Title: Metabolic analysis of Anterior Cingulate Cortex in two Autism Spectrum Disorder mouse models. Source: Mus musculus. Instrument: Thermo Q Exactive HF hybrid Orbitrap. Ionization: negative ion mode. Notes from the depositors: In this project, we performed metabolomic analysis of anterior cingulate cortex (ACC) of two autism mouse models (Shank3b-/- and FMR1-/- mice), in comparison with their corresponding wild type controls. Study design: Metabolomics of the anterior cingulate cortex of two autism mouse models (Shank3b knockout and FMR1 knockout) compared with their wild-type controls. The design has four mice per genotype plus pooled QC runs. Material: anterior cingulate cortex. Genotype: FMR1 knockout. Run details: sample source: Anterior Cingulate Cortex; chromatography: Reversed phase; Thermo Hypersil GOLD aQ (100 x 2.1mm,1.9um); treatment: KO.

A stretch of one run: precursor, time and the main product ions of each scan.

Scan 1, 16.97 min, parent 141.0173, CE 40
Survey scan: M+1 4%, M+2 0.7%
79.2148 0.03 / 64.8192 0.03 / 59.0140 1.00 / 53.8100 0.03 / 50.0840 0.03

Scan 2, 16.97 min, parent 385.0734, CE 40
385.0722 0.78 / 273.1815 0.23 / 248.7472 0.27 / 172.9472 0.26 / 59.0140 1.00

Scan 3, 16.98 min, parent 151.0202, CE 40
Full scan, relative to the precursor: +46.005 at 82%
151.0217 0.07 / 136.0167 0.07 / 132.0133 0.25 / 131.0141 1.00 / 130.9888 0.02 / 79.9565 0.02

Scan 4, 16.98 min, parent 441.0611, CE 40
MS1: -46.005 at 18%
441.0620 1.00 / 159.3895 0.32 / 139.9073 0.26 / 105.8771 0.26 / 96.7307 0.26 / 54.4984 0.25

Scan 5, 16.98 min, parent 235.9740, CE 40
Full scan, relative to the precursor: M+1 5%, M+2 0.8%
235.9741 0.05 / 208.9511 0.03 / 191.9845 0.08 / 60.0174 0.02 / 59.0140 1.00

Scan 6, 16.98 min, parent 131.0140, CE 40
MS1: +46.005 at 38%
131.0140 1.00 / 115.9210 0.14 / 65.0420 0.06 / 60.3869 0.06 / 58.2750 0.07 / 53.3634 0.07

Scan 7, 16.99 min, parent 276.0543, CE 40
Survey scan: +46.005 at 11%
276.0544 0.48 / 258.0435 0.10 / 244.0272 0.08 / 233.0440 0.12 / 232.0470 0.32 / 145.0296 0.36 / 144.0334 0.39 / 132.0132 0.06 / 131.0140 1.00 / 130.0175 0.85 / 101.1344 0.03

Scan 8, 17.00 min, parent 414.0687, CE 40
306.3995 0.84 / 77.4206 0.71 / 73.3194 1.00
